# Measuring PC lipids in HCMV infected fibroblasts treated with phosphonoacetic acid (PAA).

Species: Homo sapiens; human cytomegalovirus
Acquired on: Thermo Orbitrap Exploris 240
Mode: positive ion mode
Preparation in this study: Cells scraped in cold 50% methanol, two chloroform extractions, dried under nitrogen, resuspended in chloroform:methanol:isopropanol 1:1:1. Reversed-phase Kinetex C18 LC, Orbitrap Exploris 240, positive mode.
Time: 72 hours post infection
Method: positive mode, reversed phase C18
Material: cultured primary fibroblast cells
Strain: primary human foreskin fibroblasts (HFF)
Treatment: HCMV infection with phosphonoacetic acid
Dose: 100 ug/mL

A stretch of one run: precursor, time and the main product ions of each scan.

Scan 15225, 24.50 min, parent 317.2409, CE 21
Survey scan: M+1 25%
[83.9584,13%] / [88.9144,14%] / [102.1277,41%] / [113.9293,13%] / [174.1211,14%] / [194.7899,12%] / [198.1143,13%] / [203.0850,100%]

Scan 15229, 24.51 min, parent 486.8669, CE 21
[65.0981,74%] / [74.9579,81%] / [105.8874,87%] / [136.0313,98%] / [143.1564,86%] / [156.0370,97%] / [255.7536,100%] / [323.1524,88%]

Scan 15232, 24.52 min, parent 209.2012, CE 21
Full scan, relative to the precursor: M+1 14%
[72.9239,2%] / [149.0231,4%] / [182.8276,2%] / [203.0692,2%] / [209.2011,100%]

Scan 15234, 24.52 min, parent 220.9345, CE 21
[86.0263,12%] / [90.9766,59%] / [110.0900,12%] / [125.1206,12%] / [137.0801,12%] / [165.0551,15%] / [174.8083,11%] / [203.0852,100%] / [203.1063,15%] / [220.9350,16%]

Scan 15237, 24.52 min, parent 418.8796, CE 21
[86.0415,19%] / [134.0690,23%] / [166.1746,19%] / [202.0784,100%] / [203.0850,19%] / [215.9881,20%] / [229.1405,19%] / [274.8415,19%] / [282.9054,24%] / [350.8922,18%]

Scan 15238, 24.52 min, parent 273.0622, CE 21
[93.9702,15%] / [109.9658,14%] / [129.0194,14%] / [145.9857,15%] / [202.0779,100%] / [203.0857,14%]

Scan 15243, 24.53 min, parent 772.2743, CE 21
[202.0776,100%] / [221.0837,15%] / [345.3301,16%] / [364.9530,14%] / [401.4393,14%] / [420.8521,16%] / [727.7653,16%] / [760.9053,14%] / [772.2708,42%]

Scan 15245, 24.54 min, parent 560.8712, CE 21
[141.9841,13%] / [152.1847,13%] / [158.9640,19%] / [202.0780,100%] / [203.0843,16%] / [344.8396,15%] / [481.2194,13%] / [537.5503,14%]

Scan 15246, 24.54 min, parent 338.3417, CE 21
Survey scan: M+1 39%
[53.8957,16%] / [62.3849,16%] / [105.7838,17%] / [130.5435,17%] / [154.6920,17%] / [338.3409,100%]

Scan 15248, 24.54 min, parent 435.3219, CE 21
[67.0588,94%] / [84.0786,86%] / [90.0223,100%] / [233.1571,96%] / [324.8643,89%]

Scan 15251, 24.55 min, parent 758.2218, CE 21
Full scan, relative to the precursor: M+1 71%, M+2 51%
[149.0450,8%] / [202.0775,18%] / [281.0518,9%] / [299.0616,31%] / [355.0698,10%] / [359.0278,19%] / [415.0355,14%] / [429.0891,15%] / [503.1066,10%] / [758.2215,100%]

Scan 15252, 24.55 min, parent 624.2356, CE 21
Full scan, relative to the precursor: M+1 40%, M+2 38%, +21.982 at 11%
[79.8951,13%] / [152.0551,13%] / [180.8152,13%] / [202.0776,100%] / [203.0849,22%] / [221.0844,28%] / [295.1031,33%] / [328.2154,13%] / [444.0748,14%] / [624.2346,43%]

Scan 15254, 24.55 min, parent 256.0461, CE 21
[80.9634,9%] / [120.9040,8%] / [185.1667,8%] / [194.0096,65%] / [202.0782,61%] / [256.0459,100%]

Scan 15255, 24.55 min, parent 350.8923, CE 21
[69.8771,20%] / [181.0553,16%] / [202.0778,100%] / [203.0846,33%] / [293.1486,19%] / [324.8082,18%] / [350.8931,37%]

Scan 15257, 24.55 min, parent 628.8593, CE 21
[93.0958,12%] / [124.8305,12%] / [148.9202,13%] / [202.0778,100%] / [244.2822,13%] / [286.9999,13%] / [405.8643,13%] / [503.2215,13%] / [530.7177,12%] / [586.6805,12%]

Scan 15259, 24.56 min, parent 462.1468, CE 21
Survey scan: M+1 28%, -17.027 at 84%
[55.9947,16%] / [57.0208,16%] / [202.0779,100%] / [220.2648,16%] / [245.0176,15%] / [320.9764,15%] / [410.0011,20%]

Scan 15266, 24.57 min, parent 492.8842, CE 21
[102.1276,51%] / [158.9640,39%] / [187.9257,10%] / [203.0853,100%] / [237.7567,10%] / [242.2438,8%] / [295.9090,9%] / [492.8818,22%]

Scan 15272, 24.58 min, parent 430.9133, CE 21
[65.9252,31%] / [70.0081,34%] / [98.9842,100%] / [119.1484,36%] / [130.0307,40%] / [158.9641,95%] / [179.0839,38%] / [191.1515,32%]

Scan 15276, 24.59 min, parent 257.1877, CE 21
[57.0095,12%] / [77.0161,14%] / [107.1146,13%] / [125.9406,11%] / [147.8198,12%] / [193.0762,10%] / [195.0129,17%] / [211.8106,11%] / [257.1876,100%]

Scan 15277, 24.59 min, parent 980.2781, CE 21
[129.0383,43%] / [278.0034,49%] / [348.8569,40%] / [393.7615,47%] / [426.4937,46%] / [559.1178,50%] / [562.5120,42%] / [801.2566,47%] / [980.2751,100%]

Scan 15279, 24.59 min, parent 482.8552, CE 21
[52.1131,95%] / [58.6981,71%] / [59.4284,82%] / [70.8414,77%] / [80.9477,100%] / [100.0798,72%] / [120.1871,84%] / [209.0629,84%]

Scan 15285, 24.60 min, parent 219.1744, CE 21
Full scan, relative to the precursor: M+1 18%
[100.9937,7%] / [191.1196,7%] / [211.8249,6%] / [216.0552,6%] / [219.1744,100%]

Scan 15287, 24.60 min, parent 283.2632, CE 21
[53.0679,41%] / [61.0220,34%] / [89.0596,44%] / [96.9957,44%] / [99.1006,36%] / [115.0196,38%] / [259.1162,34%] / [283.2625,100%]

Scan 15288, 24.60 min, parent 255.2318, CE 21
[54.9493,22%] / [56.9930,22%] / [98.0482,22%] / [139.9766,21%] / [194.0092,100%] / [201.9321,22%] / [217.0501,21%] / [225.8192,24%] / [237.1115,21%] / [255.2318,76%]

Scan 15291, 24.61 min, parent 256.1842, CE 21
[148.1180,2%] / [170.9277,2%] / [194.0090,14%] / [222.8028,2%] / [256.1840,100%]

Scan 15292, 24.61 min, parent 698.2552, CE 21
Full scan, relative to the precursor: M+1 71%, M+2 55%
[221.0843,36%] / [225.0431,30%] / [239.0945,26%] / [273.2980,14%] / [295.1030,39%] / [299.0621,20%] / [369.1225,31%] / [698.2532,100%]

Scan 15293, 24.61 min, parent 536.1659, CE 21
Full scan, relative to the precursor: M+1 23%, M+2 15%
[113.1469,40%] / [145.9050,35%] / [165.9477,37%] / [208.8669,43%] / [299.0624,100%] / [312.1346,38%] / [415.0371,50%] / [517.6598,49%] / [536.1646,62%]

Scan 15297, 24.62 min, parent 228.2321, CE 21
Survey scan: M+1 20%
[65.9608,6%] / [122.0648,6%] / [125.1516,7%] / [125.9787,8%] / [203.0865,35%] / [228.2323,100%]

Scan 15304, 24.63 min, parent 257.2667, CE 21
[81.8689,7%] / [117.8919,6%] / [133.1035,7%] / [173.0283,7%] / [196.0057,7%] / [203.0854,39%] / [257.2669,100%]

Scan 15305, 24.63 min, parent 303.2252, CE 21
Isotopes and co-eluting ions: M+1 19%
[53.0050,16%] / [102.1278,49%] / [109.1328,19%] / [181.1534,17%] / [203.0856,100%]

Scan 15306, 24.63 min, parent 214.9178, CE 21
[50.9691,51%] / [78.8746,45%] / [108.0137,47%] / [154.1593,100%] / [159.0306,82%] / [164.1115,49%] / [214.9173,76%]

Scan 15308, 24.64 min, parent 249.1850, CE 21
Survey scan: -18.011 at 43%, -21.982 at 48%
[69.0863,19%] / [147.0199,18%] / [151.8739,17%] / [249.1841,100%]

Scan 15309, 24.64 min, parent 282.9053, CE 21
[63.8878,63%] / [96.9677,75%] / [265.2522,76%] / [282.9048,100%]

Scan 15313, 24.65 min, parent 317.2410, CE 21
[52.8998,40%] / [69.1004,38%] / [102.1278,100%]

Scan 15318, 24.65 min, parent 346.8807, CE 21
[69.0550,28%] / [80.9479,100%] / [269.9336,32%] / [303.2837,34%]

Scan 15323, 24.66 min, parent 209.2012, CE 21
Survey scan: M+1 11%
[147.8434,2%] / [209.2012,100%]

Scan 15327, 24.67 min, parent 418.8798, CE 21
[71.0855,52%] / [84.1071,54%] / [97.8993,49%] / [113.0957,55%] / [130.1484,53%] / [161.8039,49%] / [406.3061,47%] / [418.8805,100%]

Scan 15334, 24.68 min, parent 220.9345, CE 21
[52.0818,18%] / [90.9766,100%] / [99.8735,19%] / [151.1129,20%] / [203.1799,23%] / [220.9348,33%]

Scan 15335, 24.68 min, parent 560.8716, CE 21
[157.0215,18%] / [158.9645,19%] / [203.0856,100%] / [276.9525,18%] / [424.8957,20%] / [489.4763,19%]

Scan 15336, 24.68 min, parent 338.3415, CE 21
[54.4486,12%] / [65.7939,13%] / [77.1252,13%] / [84.3307,12%] / [96.3544,13%] / [105.6974,12%] / [114.1851,15%] / [136.5921,12%] / [276.3084,12%] / [338.3415,100%]

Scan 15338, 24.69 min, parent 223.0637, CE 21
[68.9691,13%] / [149.0236,17%] / [223.0636,100%]

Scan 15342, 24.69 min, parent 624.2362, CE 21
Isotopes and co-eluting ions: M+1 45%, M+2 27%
[202.0666,35%] / [203.0852,100%] / [221.0843,39%] / [239.0946,49%] / [295.1042,42%] / [299.0623,24%] / [369.1219,29%] / [488.3830,20%] / [611.9723,19%] / [624.2339,86%]

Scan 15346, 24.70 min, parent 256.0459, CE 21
[112.0156,7%] / [127.0455,7%] / [194.0093,58%] / [256.0462,100%]

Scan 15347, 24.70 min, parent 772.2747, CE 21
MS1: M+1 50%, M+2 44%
[99.8728,46%] / [199.0364,41%] / [221.0849,64%] / [279.2184,41%] / [470.1708,45%] / [615.2145,45%] / [728.7242,49%] / [772.2729,100%]

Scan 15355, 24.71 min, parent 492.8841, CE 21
[102.1278,100%] / [113.0541,25%] / [114.9822,24%] / [143.1379,25%] / [146.1730,21%] / [158.9640,74%] / [196.8478,26%] / [209.9148,26%] / [220.2298,25%] / [492.8835,32%]

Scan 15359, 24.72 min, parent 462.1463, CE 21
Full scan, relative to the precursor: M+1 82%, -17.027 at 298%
[51.9962,18%] / [64.9396,17%] / [67.9418,14%] / [134.8323,17%] / [153.1434,19%] / [158.0902,14%] / [203.0853,100%] / [250.2720,14%] / [322.2334,15%] / [370.9120,16%]

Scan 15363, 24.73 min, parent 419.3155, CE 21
[51.8095,80%] / [62.3488,94%] / [91.9121,100%] / [103.6709,95%] / [220.1532,97%]

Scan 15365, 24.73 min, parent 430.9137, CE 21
[69.9225,16%] / [98.9845,32%] / [158.9643,46%] / [202.0777,100%] / [388.6786,18%] / [406.1476,19%]

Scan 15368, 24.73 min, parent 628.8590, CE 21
[104.8892,19%] / [116.9052,15%] / [202.0775,100%] / [214.1053,14%] / [492.8851,19%] / [529.2074,18%] / [559.1133,16%]

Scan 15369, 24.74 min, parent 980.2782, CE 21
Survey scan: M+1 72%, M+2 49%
[202.0776,100%] / [203.0844,27%] / [290.9308,18%] / [297.7559,18%] / [424.6675,18%] / [429.0882,18%] / [530.2898,19%] / [565.6853,18%] / [624.0673,20%] / [980.2789,43%]

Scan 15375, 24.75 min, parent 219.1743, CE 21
[116.9417,5%] / [202.0775,34%] / [219.1743,100%]

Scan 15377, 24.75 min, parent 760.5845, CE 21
[149.0447,48%] / [184.0735,47%] / [202.0776,93%] / [281.0521,40%] / [282.0506,41%] / [299.0623,100%] / [300.0619,47%] / [355.0696,46%] / [417.0341,43%] / [505.1050,54%]

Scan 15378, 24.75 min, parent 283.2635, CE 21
[58.0545,14%] / [65.9278,16%] / [164.8524,16%] / [183.8640,14%] / [202.0776,100%] / [250.7603,13%] / [283.2631,39%]

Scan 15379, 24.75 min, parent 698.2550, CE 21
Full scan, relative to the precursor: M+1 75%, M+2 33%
[193.9724,20%] / [202.0781,100%] / [203.0810,22%] / [350.6513,18%] / [481.7261,18%] / [487.7436,17%] / [512.8658,17%] / [611.3008,18%]

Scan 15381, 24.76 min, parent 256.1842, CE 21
[89.9569,2%] / [143.9597,1%] / [162.1191,2%] / [194.0094,14%] / [202.0782,10%] / [203.0841,2%] / [235.0234,2%] / [256.1842,100%]

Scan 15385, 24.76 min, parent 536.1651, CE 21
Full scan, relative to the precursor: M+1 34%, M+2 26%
[96.9422,19%] / [97.9511,18%] / [141.9720,20%] / [172.0444,18%] / [202.0779,100%] / [299.0609,37%] / [429.8044,21%] / [536.1650,66%]

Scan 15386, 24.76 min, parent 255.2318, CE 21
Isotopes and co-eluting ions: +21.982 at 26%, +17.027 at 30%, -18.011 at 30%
[52.9993,18%] / [64.0639,19%] / [132.1277,19%] / [160.1701,16%] / [194.0094,65%] / [202.0777,100%] / [212.1255,17%] / [255.2318,47%]

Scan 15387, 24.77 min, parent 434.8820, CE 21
[88.8834,19%] / [98.9842,23%] / [158.1777,22%] / [193.8595,20%] / [202.0777,100%] / [203.0855,27%]

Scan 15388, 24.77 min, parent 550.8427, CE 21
[92.0218,16%] / [163.0025,16%] / [202.0776,100%] / [263.3317,16%] / [284.9783,16%] / [414.8672,21%]

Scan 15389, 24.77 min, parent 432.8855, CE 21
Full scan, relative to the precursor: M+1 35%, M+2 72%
[58.9156,19%] / [98.9843,23%] / [145.1901,17%] / [202.0773,100%] / [203.0852,31%] / [388.7820,19%] / [432.8851,37%]

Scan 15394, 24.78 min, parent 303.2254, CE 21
[78.6000,39%] / [84.6206,38%] / [102.1276,100%] / [119.7997,38%]

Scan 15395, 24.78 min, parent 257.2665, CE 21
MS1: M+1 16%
[139.8186,8%] / [211.9206,8%] / [236.0063,7%] / [257.2666,100%]

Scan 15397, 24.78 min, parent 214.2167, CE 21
[49.0293,10%] / [70.0635,9%] / [84.9599,10%] / [118.9416,10%] / [141.0005,25%] / [154.1593,22%] / [158.0272,59%] / [160.1286,10%] / [203.0856,81%] / [214.2168,100%]

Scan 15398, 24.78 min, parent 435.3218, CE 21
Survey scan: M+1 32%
[54.0727,74%] / [54.9821,84%] / [81.8190,83%] / [130.2644,100%] / [204.3070,83%] / [292.1096,85%]

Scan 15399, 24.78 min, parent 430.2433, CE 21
[53.0476,12%] / [98.9842,20%] / [156.8407,13%] / [158.9641,33%] / [166.1111,13%] / [166.8375,13%] / [175.1990,16%] / [199.8499,12%] / [203.0856,100%] / [320.9172,14%]

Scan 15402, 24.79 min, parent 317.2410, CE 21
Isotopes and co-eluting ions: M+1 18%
[102.1278,100%] / [116.0276,24%] / [145.8694,24%] / [241.0972,25%]

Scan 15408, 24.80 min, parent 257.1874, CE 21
[61.0293,10%] / [100.9170,10%] / [188.8777,10%] / [257.1873,100%]

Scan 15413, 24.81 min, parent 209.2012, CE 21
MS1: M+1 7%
[78.0734,2%] / [93.8970,2%] / [149.0233,2%] / [172.1625,2%] / [209.2012,100%]

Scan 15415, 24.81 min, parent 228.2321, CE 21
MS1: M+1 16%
[56.9114,6%] / [136.1225,6%] / [149.9274,6%] / [228.2322,100%]

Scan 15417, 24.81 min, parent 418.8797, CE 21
[72.0625,92%] / [106.0217,81%] / [133.1497,77%] / [152.1924,77%] / [228.0685,90%] / [236.9192,94%] / [238.1922,85%] / [278.9391,85%] / [309.1089,83%] / [364.3493,100%]

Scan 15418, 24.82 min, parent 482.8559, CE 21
[55.9105,64%] / [86.9888,58%] / [105.9923,65%] / [109.1228,78%] / [202.0897,100%] / [234.9972,59%] / [252.0039,69%] / [261.1010,65%] / [323.1238,71%] / [474.2483,67%]

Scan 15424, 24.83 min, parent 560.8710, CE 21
[92.8811,66%] / [158.9635,91%] / [202.0900,100%] / [207.8997,62%] / [237.0370,60%] / [295.9911,60%] / [424.8972,74%] / [520.2145,66%] / [550.2349,59%]

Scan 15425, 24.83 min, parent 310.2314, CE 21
[75.8902,19%] / [86.0914,16%] / [125.1073,25%] / [129.0206,24%] / [138.0807,16%] / [138.8265,16%] / [201.0706,22%] / [203.0854,100%] / [207.1857,43%] / [310.2307,92%]

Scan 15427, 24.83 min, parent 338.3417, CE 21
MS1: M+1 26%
[55.4398,12%] / [79.4574,12%] / [86.2485,11%] / [106.2732,16%] / [110.6907,13%] / [166.7492,13%] / [203.0853,69%] / [276.5606,14%] / [304.2589,12%] / [338.3417,100%]

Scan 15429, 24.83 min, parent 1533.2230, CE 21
[158.5920,98%] / [169.0401,86%] / [189.7064,100%] / [200.1128,88%] / [221.5050,83%] / [225.1436,91%] / [520.9282,88%] / [993.8519,92%]

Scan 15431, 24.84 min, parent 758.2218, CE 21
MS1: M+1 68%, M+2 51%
[167.0552,6%] / [239.0951,6%] / [281.0511,11%] / [299.0614,36%] / [355.0706,14%] / [359.0285,17%] / [415.0358,18%] / [429.0891,13%] / [503.1065,11%] / [758.2209,100%]

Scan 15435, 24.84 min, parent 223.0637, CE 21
[59.0873,12%] / [79.0271,9%] / [121.9034,13%] / [149.0236,18%] / [161.9633,13%] / [207.0327,13%] / [223.0635,100%]

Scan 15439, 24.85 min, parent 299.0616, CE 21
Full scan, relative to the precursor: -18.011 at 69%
[92.8569,20%] / [101.1137,18%] / [102.1014,17%] / [203.0851,100%]

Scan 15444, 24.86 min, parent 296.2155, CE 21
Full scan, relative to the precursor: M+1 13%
[64.0657,6%] / [90.9766,11%] / [125.1073,25%] / [148.9590,6%] / [159.1401,6%] / [169.0587,6%] / [195.0628,6%] / [203.0857,37%] / [207.1854,47%] / [296.2157,100%]

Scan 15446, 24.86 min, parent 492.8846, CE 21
[86.8848,13%] / [92.9862,16%] / [102.1276,100%] / [113.9332,14%] / [158.9639,46%] / [203.0855,98%] / [297.9689,14%] / [447.4657,14%] / [492.8831,17%]

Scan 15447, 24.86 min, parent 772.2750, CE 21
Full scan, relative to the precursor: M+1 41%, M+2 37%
[138.8160,21%] / [168.9198,20%] / [203.0851,100%] / [221.0842,23%] / [750.0280,24%] / [772.2761,59%]

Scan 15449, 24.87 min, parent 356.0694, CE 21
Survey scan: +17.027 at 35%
[90.9767,17%] / [158.9641,48%] / [162.0730,15%] / [354.0936,20%] / [356.0699,100%]

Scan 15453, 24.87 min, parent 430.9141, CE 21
[98.9843,76%] / [138.1781,33%] / [158.9641,100%] / [163.1599,28%] / [334.3511,27%]

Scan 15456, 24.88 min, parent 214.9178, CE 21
[72.0362,64%] / [74.0966,94%] / [137.9273,64%] / [142.9156,77%] / [154.1589,76%] / [185.1807,63%] / [186.9231,100%] / [214.9176,100%]

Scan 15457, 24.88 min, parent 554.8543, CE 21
[133.8979,76%] / [275.1193,75%] / [280.3396,72%] / [418.8791,100%] / [492.1775,75%] / [501.1432,90%]

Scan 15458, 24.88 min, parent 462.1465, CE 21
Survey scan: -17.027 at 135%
[203.0851,100%] / [348.7511,16%] / [368.1481,15%] / [428.8174,19%]

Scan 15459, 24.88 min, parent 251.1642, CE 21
[98.9841,37%] / [140.8185,19%] / [174.0543,19%] / [185.8005,16%] / [223.0751,33%] / [224.1927,19%] / [251.1637,100%]

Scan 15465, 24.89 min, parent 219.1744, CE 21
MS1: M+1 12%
[66.9177,5%] / [85.9899,4%] / [87.1192,5%] / [213.1283,5%] / [219.1743,100%]

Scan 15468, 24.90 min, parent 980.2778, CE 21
[203.0852,100%] / [348.0057,17%] / [974.8953,19%] / [980.2910,20%]

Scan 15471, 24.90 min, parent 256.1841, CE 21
[194.0093,11%] / [194.0194,2%] / [203.0851,9%] / [256.1841,100%]

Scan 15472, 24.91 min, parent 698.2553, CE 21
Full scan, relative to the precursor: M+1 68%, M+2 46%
[85.9410,14%] / [221.0844,38%] / [225.0429,27%] / [239.0947,34%] / [295.1033,37%] / [304.8559,13%] / [355.0680,12%] / [369.1220,25%] / [373.8491,13%] / [698.2538,100%]

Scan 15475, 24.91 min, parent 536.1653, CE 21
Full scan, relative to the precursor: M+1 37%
[60.2202,37%] / [71.7296,36%] / [84.2011,38%] / [91.5966,38%] / [109.5358,38%] / [299.0616,100%] / [475.7159,37%] / [536.1653,79%]

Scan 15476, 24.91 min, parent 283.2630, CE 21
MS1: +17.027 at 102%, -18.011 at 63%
[50.0698,18%] / [65.9329,20%] / [89.9228,18%] / [153.8594,19%] / [203.0850,100%] / [206.9291,18%] / [283.2639,53%]

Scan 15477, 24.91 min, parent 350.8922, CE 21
[100.9450,84%] / [181.1743,89%] / [213.1366,100%] / [217.8757,79%] / [274.2830,94%]

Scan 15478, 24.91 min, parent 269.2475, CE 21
[60.0178,15%] / [161.0536,17%] / [203.0856,100%] / [250.7186,20%] / [269.2478,65%]

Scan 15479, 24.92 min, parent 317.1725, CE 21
[102.1277,100%] / [107.9333,36%] / [108.9290,39%] / [288.2528,34%] / [292.2124,38%] / [299.1611,50%] / [317.1725,80%]

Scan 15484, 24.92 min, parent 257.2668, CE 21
[52.0426,8%] / [63.0318,6%] / [134.0333,7%] / [237.0219,7%] / [257.2669,100%]

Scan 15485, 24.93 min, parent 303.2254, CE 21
[65.0081,66%] / [102.1277,100%] / [118.8958,47%] / [142.1240,50%] / [273.0544,52%] / [303.2299,53%]

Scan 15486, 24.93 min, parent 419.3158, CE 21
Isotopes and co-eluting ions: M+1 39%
[71.9178,100%] / [91.0488,80%] / [190.9961,75%] / [197.9053,83%]

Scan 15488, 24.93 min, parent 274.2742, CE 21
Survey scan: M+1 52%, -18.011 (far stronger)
[76.0124,10%] / [98.9830,12%] / [274.2739,100%]

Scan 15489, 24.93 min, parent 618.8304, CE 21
[105.9790,15%] / [144.8545,12%] / [146.1719,13%] / [178.9952,14%] / [203.0850,100%] / [230.1314,15%] / [272.0537,14%] / [444.0805,14%]

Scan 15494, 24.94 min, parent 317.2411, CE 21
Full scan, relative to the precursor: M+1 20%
[80.9720,17%] / [101.9329,17%] / [102.1278,74%] / [149.8416,20%] / [151.0283,19%] / [203.0854,100%] / [272.0841,18%]

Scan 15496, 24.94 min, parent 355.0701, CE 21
[73.0469,17%] / [75.9153,7%] / [92.0606,7%] / [150.0015,7%] / [197.2188,9%] / [202.0778,41%] / [203.0810,8%] / [223.0150,8%] / [285.0097,18%] / [355.0706,100%]

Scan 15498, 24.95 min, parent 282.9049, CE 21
[89.0597,58%] / [96.9906,26%] / [103.0627,24%] / [104.0519,21%] / [169.1428,24%] / [202.0778,100%] / [203.0849,30%]

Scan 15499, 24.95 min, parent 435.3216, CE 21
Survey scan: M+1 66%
[51.9519,17%] / [54.9717,16%] / [58.0223,16%] / [202.0773,100%]

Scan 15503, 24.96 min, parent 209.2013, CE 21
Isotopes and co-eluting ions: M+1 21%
[82.0148,2%] / [149.0232,2%] / [202.0777,8%] / [209.2011,100%]

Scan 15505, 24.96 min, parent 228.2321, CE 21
[69.9273,6%] / [134.8690,6%] / [174.0891,5%] / [202.0776,26%] / [216.9117,6%] / [228.2320,100%]

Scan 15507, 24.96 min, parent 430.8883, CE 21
[58.8890,15%] / [67.9680,15%] / [98.9840,26%] / [103.0991,17%] / [116.8478,14%] / [158.9641,49%] / [196.1422,17%] / [202.0780,100%] / [375.4039,15%] / [430.8866,23%]

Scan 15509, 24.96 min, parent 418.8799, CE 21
[56.9873,21%] / [105.8785,24%] / [120.1526,27%] / [171.9685,22%] / [202.0778,100%] / [282.9040,30%]

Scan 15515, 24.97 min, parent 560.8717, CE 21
[60.0567,21%] / [77.9293,23%] / [158.9642,39%] / [202.0780,100%] / [203.0810,21%] / [231.9685,20%] / [424.8976,44%]

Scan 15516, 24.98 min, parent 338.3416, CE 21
[105.1254,19%] / [202.0778,100%] / [323.9489,15%] / [338.3415,99%]

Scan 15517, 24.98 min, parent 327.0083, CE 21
[55.0275,20%] / [103.8692,20%] / [107.1233,21%] / [202.0777,100%] / [203.0827,18%]

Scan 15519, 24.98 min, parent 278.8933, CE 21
[57.0699,22%] / [57.9777,14%] / [62.0109,10%] / [80.9479,16%] / [125.9203,10%] / [134.9981,10%] / [149.0234,100%] / [167.0337,14%] / [202.0776,50%] / [223.0760,16%]

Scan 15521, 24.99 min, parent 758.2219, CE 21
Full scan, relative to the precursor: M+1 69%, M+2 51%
[149.0449,8%] / [225.0428,7%] / [281.0509,14%] / [299.0619,34%] / [355.0697,12%] / [359.0289,19%] / [415.0372,16%] / [429.0889,9%] / [503.1075,10%] / [758.2214,100%]

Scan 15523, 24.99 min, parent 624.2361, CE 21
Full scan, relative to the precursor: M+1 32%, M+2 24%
[93.9030,30%] / [140.1813,29%] / [141.0352,27%] / [142.0108,27%] / [154.9560,28%] / [221.0844,40%] / [239.0947,60%] / [276.2349,28%] / [384.3994,32%] / [624.2372,100%]

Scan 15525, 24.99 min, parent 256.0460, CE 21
[145.8646,7%] / [154.1104,8%] / [194.0092,56%] / [203.0855,77%] / [232.9023,9%] / [256.0460,100%]

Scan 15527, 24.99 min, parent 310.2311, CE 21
[125.1072,25%] / [162.0844,16%] / [207.1855,32%] / [310.2305,100%]

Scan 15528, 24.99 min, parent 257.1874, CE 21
[59.0121,10%] / [119.0290,9%] / [143.1553,10%] / [198.8609,10%] / [230.2354,9%] / [257.1878,100%]
